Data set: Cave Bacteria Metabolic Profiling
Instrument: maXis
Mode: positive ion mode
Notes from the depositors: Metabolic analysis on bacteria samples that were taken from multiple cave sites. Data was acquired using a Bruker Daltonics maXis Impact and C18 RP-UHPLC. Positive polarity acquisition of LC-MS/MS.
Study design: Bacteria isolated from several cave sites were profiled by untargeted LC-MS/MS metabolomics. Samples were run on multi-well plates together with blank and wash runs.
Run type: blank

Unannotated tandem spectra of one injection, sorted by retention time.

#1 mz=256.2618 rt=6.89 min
DOMINANT, >30%: 256.2622. MINOR, <10%: 102.0908	107.0813	116.1097	117.0703	119.0833	134.0623	149.9112	170.1094	211.1563.

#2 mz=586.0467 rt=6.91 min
DOMINANT, >30%: 558.0134	559.0181	586.0490. INTERMEDIATE, 10-30%: 267.1795	287.2293	301.1378	302.1421	322.2500	393.9742	413.9801.

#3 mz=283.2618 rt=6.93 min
DOMINANT, >30%: 105.0653	107.0851	109.1020	121.1015	155.0862	159.0793	173.0943	183.1148	197.1324	215.1403.

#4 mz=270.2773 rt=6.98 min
DOMINANT, >30%: 111.0810	145.1003	163.1104	188.1170	201.1658	215.1391	258.1958	270.2794. INTERMEDIATE, 10-30%: 147.1178	229.1869.

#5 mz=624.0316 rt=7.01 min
DOMINANT, >30%: 622.0284. INTERMEDIATE, 10-30%: 540.0045. MINOR, <10%: 455.9854	477.9872	558.0145.

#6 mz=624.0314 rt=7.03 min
DOMINANT, >30%: 622.0286. INTERMEDIATE, 10-30%: 540.0050. MINOR, <10%: 393.9685	455.9863	475.9921	477.9880	558.0146.

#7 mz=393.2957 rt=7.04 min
DOMINANT, >30%: 149.0225. INTERMEDIATE, 10-30%: 150.0253. MINOR, <10%: 93.0346	114.0872	121.0258	167.0332	178.0503	229.1616	322.2574	393.2907.

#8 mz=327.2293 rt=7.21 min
DOMINANT, >30%: 327.2278. INTERMEDIATE, 10-30%: 91.0610	97.1027	98.9783	115.9637	126.9646	137.0969	268.0745	285.2801	325.2063.

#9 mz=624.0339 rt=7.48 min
DOMINANT, >30%: 622.0292. INTERMEDIATE, 10-30%: 540.0047. MINOR, <10%: 393.9702	477.9890	558.0154.

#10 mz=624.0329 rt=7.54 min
DOMINANT, >30%: 622.0291. INTERMEDIATE, 10-30%: 540.0039. MINOR, <10%: 393.9697	477.9894	558.0150.

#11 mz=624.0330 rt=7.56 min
DOMINANT, >30%: 622.0292. INTERMEDIATE, 10-30%: 540.0046. MINOR, <10%: 393.9690	455.9855	475.9925	477.9882	558.0159.

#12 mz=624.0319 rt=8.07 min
DOMINANT, >30%: 622.0284. INTERMEDIATE, 10-30%: 540.0042. MINOR, <10%: 393.9690	455.9861	475.9928	477.9873	558.0140.

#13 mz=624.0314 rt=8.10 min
DOMINANT, >30%: 622.0283. INTERMEDIATE, 10-30%: 540.0040. MINOR, <10%: 393.9685	455.9856	475.9920	477.9868	558.0143.

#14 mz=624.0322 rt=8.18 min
DOMINANT, >30%: 622.0288. INTERMEDIATE, 10-30%: 540.0048. MINOR, <10%: 393.9693	477.9875	558.0156.

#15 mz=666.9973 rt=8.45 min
DOMINANT, >30%: 622.0260. INTERMEDIATE, 10-30%: 158.0928	392.2105	401.3647	402.2141	429.4114	506.1507	539.9963	540.0416	623.0304.

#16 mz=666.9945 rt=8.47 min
DOMINANT, >30%: 622.0240. INTERMEDIATE, 10-30%: 129.1037	602.0240	623.0352. MINOR, <10%: 313.2050	397.2576	455.9856	540.0045	558.0304	649.4787.

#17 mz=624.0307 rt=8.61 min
DOMINANT, >30%: 622.0291. INTERMEDIATE, 10-30%: 540.0047. MINOR, <10%: 393.9684	477.9873	558.0151.

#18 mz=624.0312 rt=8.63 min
DOMINANT, >30%: 622.0291. INTERMEDIATE, 10-30%: 540.0046. MINOR, <10%: 477.9886	558.0151.

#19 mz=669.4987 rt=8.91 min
DOMINANT, >30%: 622.0286. INTERMEDIATE, 10-30%: 477.9816	519.9909	540.0010	602.0151	623.0300. MINOR, <10%: 344.1740	441.1891	541.0042	582.0328.

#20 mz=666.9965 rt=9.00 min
DOMINANT, >30%: 622.0256. INTERMEDIATE, 10-30%: 477.9834	623.0272. MINOR, <10%: 287.9514	293.8183	306.9606	475.9948	540.0059	624.0260	646.9836.

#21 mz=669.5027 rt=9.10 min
DOMINANT, >30%: 622.0275	623.0240. INTERMEDIATE, 10-30%: 295.3263	457.9891	540.0045	602.0283. MINOR, <10%: 360.0929	362.2385	381.2849	441.1349.

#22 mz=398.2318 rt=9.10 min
DOMINANT, >30%: 115.9594	133.9695. INTERMEDIATE, 10-30%: 113.9671	229.9204	246.9191	316.9819	331.9503	373.9612	375.9613	393.9664.

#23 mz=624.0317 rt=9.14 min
DOMINANT, >30%: 622.0288. INTERMEDIATE, 10-30%: 540.0042. MINOR, <10%: 477.9873	558.0143.

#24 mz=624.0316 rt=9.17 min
DOMINANT, >30%: 622.0287. INTERMEDIATE, 10-30%: 540.0040. MINOR, <10%: 393.9694	477.9868	558.0146.

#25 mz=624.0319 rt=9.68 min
DOMINANT, >30%: 622.0291. INTERMEDIATE, 10-30%: 540.0039. MINOR, <10%: 393.9689	477.9877	558.0149.

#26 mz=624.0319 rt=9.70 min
DOMINANT, >30%: 622.0286. INTERMEDIATE, 10-30%: 540.0045. MINOR, <10%: 393.9682	477.9870	558.0145.

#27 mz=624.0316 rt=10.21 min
DOMINANT, >30%: 622.0285. INTERMEDIATE, 10-30%: 540.0052. MINOR, <10%: 393.9703	477.9880	558.0147.

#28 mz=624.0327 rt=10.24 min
DOMINANT, >30%: 622.0291. INTERMEDIATE, 10-30%: 540.0052. MINOR, <10%: 475.9919	477.9881	558.0150.

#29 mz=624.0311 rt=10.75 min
DOMINANT, >30%: 622.0285. INTERMEDIATE, 10-30%: 540.0042. MINOR, <10%: 393.9686	477.9870	558.0142.

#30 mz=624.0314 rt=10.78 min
DOMINANT, >30%: 622.0286. INTERMEDIATE, 10-30%: 540.0038. MINOR, <10%: 477.9869	558.0140.

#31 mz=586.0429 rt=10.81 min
DOMINANT, >30%: 558.0128	586.0428. INTERMEDIATE, 10-30%: 305.2415	321.2390	331.9570	351.2507	413.9702	475.9922	517.2430	559.0132.

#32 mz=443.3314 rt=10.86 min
DOMINANT, >30%: 443.3336. INTERMEDIATE, 10-30%: 111.1174	125.1364	223.9259	244.1306	273.1500	280.1545	310.1764	348.2646. MINOR, <10%: 158.1678.

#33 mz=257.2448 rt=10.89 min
DOMINANT, >30%: 95.0490	102.0920	116.1039	136.1186	156.0898	167.0692	175.1183	199.1068	227.1379	237.1712.

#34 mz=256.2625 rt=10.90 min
DOMINANT, >30%: 256.2622. INTERMEDIATE, 10-30%: 116.1067. MINOR, <10%: 156.1395	159.1136	172.1654	173.1302	175.1052	197.1092	202.1588	215.2138.

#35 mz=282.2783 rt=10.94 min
DOMINANT, >30%: 109.1010	114.0873	143.0839	147.1152	150.0298	155.0841	159.0787	169.0987	191.1796	227.1447.

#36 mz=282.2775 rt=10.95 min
DOMINANT, >30%: 95.0840	109.1020	134.0946	135.1152	141.0700	151.0268	175.1069	187.1091	199.1466	209.1308.

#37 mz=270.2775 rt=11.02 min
DOMINANT, >30%: 107.0836	111.0803	133.0991	145.1004	147.0753	188.1164	189.1255	201.1628	258.1965	270.2773.

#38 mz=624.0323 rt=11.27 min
DOMINANT, >30%: 622.0287. INTERMEDIATE, 10-30%: 540.0052. MINOR, <10%: 455.9851	475.9915	477.9871	558.0144	624.0316.

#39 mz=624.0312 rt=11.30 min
DOMINANT, >30%: 622.0291. INTERMEDIATE, 10-30%: 540.0048. MINOR, <10%: 393.9688	455.9873	475.9924	477.9889	558.0152.

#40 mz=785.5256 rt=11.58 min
DOMINANT, >30%: 195.0025. INTERMEDIATE, 10-30%: 211.1542	284.8118	301.1431	376.1913	501.8459	593.5518	613.5161	643.9858	671.3738.

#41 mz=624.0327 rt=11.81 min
DOMINANT, >30%: 622.0290. INTERMEDIATE, 10-30%: 540.0049. MINOR, <10%: 477.9865	558.0150.

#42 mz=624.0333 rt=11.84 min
DOMINANT, >30%: 622.0292. INTERMEDIATE, 10-30%: 540.0049. MINOR, <10%: 393.9687	477.9885	558.0154.

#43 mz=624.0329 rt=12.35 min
DOMINANT, >30%: 622.0286. INTERMEDIATE, 10-30%: 540.0039. MINOR, <10%: 393.9680	477.9873	558.0154.

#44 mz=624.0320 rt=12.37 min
DOMINANT, >30%: 622.0289. INTERMEDIATE, 10-30%: 540.0043. MINOR, <10%: 475.9920	477.9868	558.0141.

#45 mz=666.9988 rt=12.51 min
DOMINANT, >30%: 622.0266. INTERMEDIATE, 10-30%: 393.9618	540.0117	623.0301. MINOR, <10%: 197.1317	340.9113	341.2289	443.9999	473.9068	540.1313.

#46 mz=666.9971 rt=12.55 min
DOMINANT, >30%: 622.0248. INTERMEDIATE, 10-30%: 539.9993	602.0187	623.0247. MINOR, <10%: 200.1377	265.1144	413.9709	455.9929	475.9947	625.8638.

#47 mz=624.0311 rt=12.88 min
DOMINANT, >30%: 622.0290. INTERMEDIATE, 10-30%: 540.0043. MINOR, <10%: 477.9879	558.0143.

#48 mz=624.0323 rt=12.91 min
DOMINANT, >30%: 622.0291. INTERMEDIATE, 10-30%: 540.0043. MINOR, <10%: 477.9882	558.0154.

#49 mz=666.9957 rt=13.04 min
DOMINANT, >30%: 622.0257. INTERMEDIATE, 10-30%: 540.0015	558.0093	623.0247	624.0276. MINOR, <10%: 248.9873	382.8898	477.9852	602.0282	622.1388.

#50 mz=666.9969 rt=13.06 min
DOMINANT, >30%: 622.0267. INTERMEDIATE, 10-30%: 540.0042	623.0293. MINOR, <10%: 208.9643	353.6831	415.9563	602.0491	623.7171	624.0425	624.0845.

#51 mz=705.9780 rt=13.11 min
DOMINANT, >30%: 602.0167	644.0118. INTERMEDIATE, 10-30%: 212.0154	246.9185	404.8168	456.8281	515.8929	582.0148	622.0236	645.0204.

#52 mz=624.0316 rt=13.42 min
DOMINANT, >30%: 622.0292. INTERMEDIATE, 10-30%: 540.0047. MINOR, <10%: 477.9879	558.0156.

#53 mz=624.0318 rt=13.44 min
DOMINANT, >30%: 622.0289. INTERMEDIATE, 10-30%: 540.0046. MINOR, <10%: 477.9873	558.0136.

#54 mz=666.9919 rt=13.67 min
DOMINANT, >30%: 622.0258	623.0230. INTERMEDIATE, 10-30%: 129.1012	217.0815	368.1305	417.9764	438.2924	476.0078	540.0015	602.0288.

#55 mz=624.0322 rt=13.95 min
DOMINANT, >30%: 622.0291. INTERMEDIATE, 10-30%: 540.0052. MINOR, <10%: 477.9882	558.0144.

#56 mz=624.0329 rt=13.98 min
DOMINANT, >30%: 622.0290. INTERMEDIATE, 10-30%: 540.0052. MINOR, <10%: 477.9872	558.0143.

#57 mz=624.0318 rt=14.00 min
DOMINANT, >30%: 622.0287. INTERMEDIATE, 10-30%: 540.0052. MINOR, <10%: 477.9870	558.0146.

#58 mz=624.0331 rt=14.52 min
DOMINANT, >30%: 622.0289. INTERMEDIATE, 10-30%: 540.0042. MINOR, <10%: 393.9684	455.9850	477.9881	558.0152.

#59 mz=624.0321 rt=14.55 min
DOMINANT, >30%: 622.0285. INTERMEDIATE, 10-30%: 540.0050. MINOR, <10%: 393.9691	455.9862	477.9876	558.0147.

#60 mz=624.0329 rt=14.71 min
DOMINANT, >30%: 622.0286. INTERMEDIATE, 10-30%: 540.0051. MINOR, <10%: 393.9696	477.9878	558.0148.

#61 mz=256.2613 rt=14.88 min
DOMINANT, >30%: 256.2631. INTERMEDIATE, 10-30%: 102.0913	116.1068	120.0805	125.0922	130.1263	146.1100	161.1012	167.1454	187.1445.

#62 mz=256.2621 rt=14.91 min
DOMINANT, >30%: 256.2613. INTERMEDIATE, 10-30%: 109.1055	129.0695. MINOR, <10%: 128.0598	155.0857	171.0520	173.0910	190.0024	197.0814	240.1192.

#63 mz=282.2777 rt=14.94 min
DOMINANT, >30%: 95.0839	100.0766	109.0995	134.0967	135.1152	137.1328	173.0952	201.1257	225.1643	242.1987.

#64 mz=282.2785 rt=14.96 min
DOMINANT, >30%: 134.0970	149.0221	157.0983	159.1157	171.1149	173.1322	181.1592	201.1234	225.1644	257.1968.

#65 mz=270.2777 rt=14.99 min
DOMINANT, >30%: 188.1199	258.1943	270.2758. INTERMEDIATE, 10-30%: 111.0793	145.1002	149.0900	177.1616	189.1234	211.1105	215.1405.

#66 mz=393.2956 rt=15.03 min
DOMINANT, >30%: 149.0225. INTERMEDIATE, 10-30%: 150.0272	393.2971. MINOR, <10%: 95.0879	134.0943	225.0490	229.1535	273.0999	305.1562	322.2548.

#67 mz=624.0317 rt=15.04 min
DOMINANT, >30%: 622.0283. INTERMEDIATE, 10-30%: 540.0045. MINOR, <10%: 477.9880	558.0150.

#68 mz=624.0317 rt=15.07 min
DOMINANT, >30%: 622.0287. INTERMEDIATE, 10-30%: 540.0045. MINOR, <10%: 477.9873	558.0133.

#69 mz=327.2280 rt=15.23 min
DOMINANT, >30%: 327.2263. INTERMEDIATE, 10-30%: 103.0772	195.1749	231.1343. MINOR, <10%: 95.0822	112.1195	192.8741	234.8968	325.3237	325.3703.

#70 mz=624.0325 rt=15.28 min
DOMINANT, >30%: 622.0289. INTERMEDIATE, 10-30%: 540.0048. MINOR, <10%: 393.9693	475.9931	477.9880	558.0151.

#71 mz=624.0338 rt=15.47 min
DOMINANT, >30%: 622.0291. INTERMEDIATE, 10-30%: 540.0048. MINOR, <10%: 393.9693	455.9868	475.9919	477.9891	558.0160.

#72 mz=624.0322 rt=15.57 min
DOMINANT, >30%: 622.0294. INTERMEDIATE, 10-30%: 540.0048. MINOR, <10%: 393.9691	455.9865	475.9919	477.9875	558.0152	624.0314.

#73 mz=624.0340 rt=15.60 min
DOMINANT, >30%: 622.0292. INTERMEDIATE, 10-30%: 540.0052. MINOR, <10%: 393.9689	455.9866	477.9882	558.0167.

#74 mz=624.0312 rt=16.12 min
DOMINANT, >30%: 622.0287. INTERMEDIATE, 10-30%: 540.0045. MINOR, <10%: 475.9919	477.9870	558.0144.

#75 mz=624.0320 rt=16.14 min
DOMINANT, >30%: 622.0286. INTERMEDIATE, 10-30%: 540.0046. MINOR, <10%: 393.9691	475.9929	477.9876	558.0144.

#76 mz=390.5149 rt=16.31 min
DOMINANT, >30%: 161.0081	209.9138	229.9200	254.9282	276.9830	285.0844	297.9970	311.1620	325.1487	373.9687.

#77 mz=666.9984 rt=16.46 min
DOMINANT, >30%: 622.0266. INTERMEDIATE, 10-30%: 120.0618	472.1129	540.0070	623.0292. MINOR, <10%: 145.0764	158.0706	232.0809	516.8599	534.8275.

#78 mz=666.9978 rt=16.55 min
DOMINANT, >30%: 622.0249	623.0314. INTERMEDIATE, 10-30%: 141.0042	148.0871	540.0023	602.0189. MINOR, <10%: 326.1808	354.1847	441.9586	532.1005.

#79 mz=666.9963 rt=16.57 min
DOMINANT, >30%: 622.0264. INTERMEDIATE, 10-30%: 602.0160	623.0227. MINOR, <10%: 131.0828	261.9813	416.9653	418.2123	468.5349	540.0087	628.9810.

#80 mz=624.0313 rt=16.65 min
DOMINANT, >30%: 622.0285. INTERMEDIATE, 10-30%: 540.0047. MINOR, <10%: 393.9683	477.9874	558.0150.

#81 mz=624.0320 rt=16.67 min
DOMINANT, >30%: 622.0290. INTERMEDIATE, 10-30%: 540.0043. MINOR, <10%: 477.9879	558.0156.

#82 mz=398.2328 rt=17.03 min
DOMINANT, >30%: 115.9597. INTERMEDIATE, 10-30%: 113.9645	131.9742	133.9689	204.9715	247.9375	289.9402	311.9443	373.9617	393.9708.

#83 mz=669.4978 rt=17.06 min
DOMINANT, >30%: 622.0277. INTERMEDIATE, 10-30%: 602.0228	623.0258	623.1097	624.0302. MINOR, <10%: 301.0382	351.9510	475.9870	517.4203	540.0039.

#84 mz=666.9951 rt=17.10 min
DOMINANT, >30%: 622.0272. INTERMEDIATE, 10-30%: 475.9864	540.0120	623.0363. MINOR, <10%: 46.9766	211.1512	393.9650	446.7563	540.0764	618.9268.

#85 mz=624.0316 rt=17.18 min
DOMINANT, >30%: 622.0290. INTERMEDIATE, 10-30%: 540.0042. MINOR, <10%: 477.9876	558.0139.

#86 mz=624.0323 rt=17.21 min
DOMINANT, >30%: 622.0291. INTERMEDIATE, 10-30%: 540.0045. MINOR, <10%: 475.9917	477.9875	558.0157.

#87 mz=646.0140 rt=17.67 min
DOMINANT, >30%: 644.0095. INTERMEDIATE, 10-30%: 129.1031	183.1500	197.1230	231.1190	235.1526	364.0802	392.1916	454.1517	534.7722.

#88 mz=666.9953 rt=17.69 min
DOMINANT, >30%: 622.0289. INTERMEDIATE, 10-30%: 226.1569	289.9408	297.6989	396.9613	447.2018	476.9063	540.0073	622.1728	647.4503.

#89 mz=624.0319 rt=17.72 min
DOMINANT, >30%: 622.0290. INTERMEDIATE, 10-30%: 540.0048. MINOR, <10%: 477.9883	558.0149.

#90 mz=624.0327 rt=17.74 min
DOMINANT, >30%: 622.0295. INTERMEDIATE, 10-30%: 540.0048. MINOR, <10%: 393.9695	475.9923	477.9886	558.0143.

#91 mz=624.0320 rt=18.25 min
DOMINANT, >30%: 622.0290. INTERMEDIATE, 10-30%: 540.0051. MINOR, <10%: 475.9910	477.9883	558.0157.

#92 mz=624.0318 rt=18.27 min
DOMINANT, >30%: 622.0283. INTERMEDIATE, 10-30%: 540.0051. MINOR, <10%: 393.9693	455.9856	477.9875	558.0153.

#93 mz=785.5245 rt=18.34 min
DOMINANT, >30%: 195.0042	785.5284. INTERMEDIATE, 10-30%: 233.1269	254.3040	258.2082	591.5266	617.5564	644.0184. MINOR, <10%: 128.1477	364.7822.

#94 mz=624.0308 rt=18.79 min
DOMINANT, >30%: 622.0284. INTERMEDIATE, 10-30%: 540.0040. MINOR, <10%: 475.9917	477.9877	558.0137.

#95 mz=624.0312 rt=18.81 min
DOMINANT, >30%: 622.0286. INTERMEDIATE, 10-30%: 540.0042. MINOR, <10%: 393.9688	477.9866	558.0146.

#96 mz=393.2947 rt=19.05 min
DOMINANT, >30%: 149.0220. INTERMEDIATE, 10-30%: 121.0249	150.0271. MINOR, <10%: 124.0476	149.1098	156.9881	211.1422	225.1299	283.1408	393.2966.

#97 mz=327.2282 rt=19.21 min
DOMINANT, >30%: 327.2277. INTERMEDIATE, 10-30%: 95.0843	145.1008	149.0905	159.1425	163.1469	212.8796	261.8983	269.1732	286.2827.

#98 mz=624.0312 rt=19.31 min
DOMINANT, >30%: 622.0295. INTERMEDIATE, 10-30%: 540.0048. MINOR, <10%: 393.9699	455.9870	477.9881	558.0167.

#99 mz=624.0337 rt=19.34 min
DOMINANT, >30%: 622.0280. INTERMEDIATE, 10-30%: 540.0051. MINOR, <10%: 393.9684	413.9762	455.9861	475.9929	477.9882	558.0140.

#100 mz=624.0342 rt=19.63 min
DOMINANT, >30%: 622.0287. INTERMEDIATE, 10-30%: 540.0039. MINOR, <10%: 393.9696	455.9849	475.9929	477.9888	558.0136.
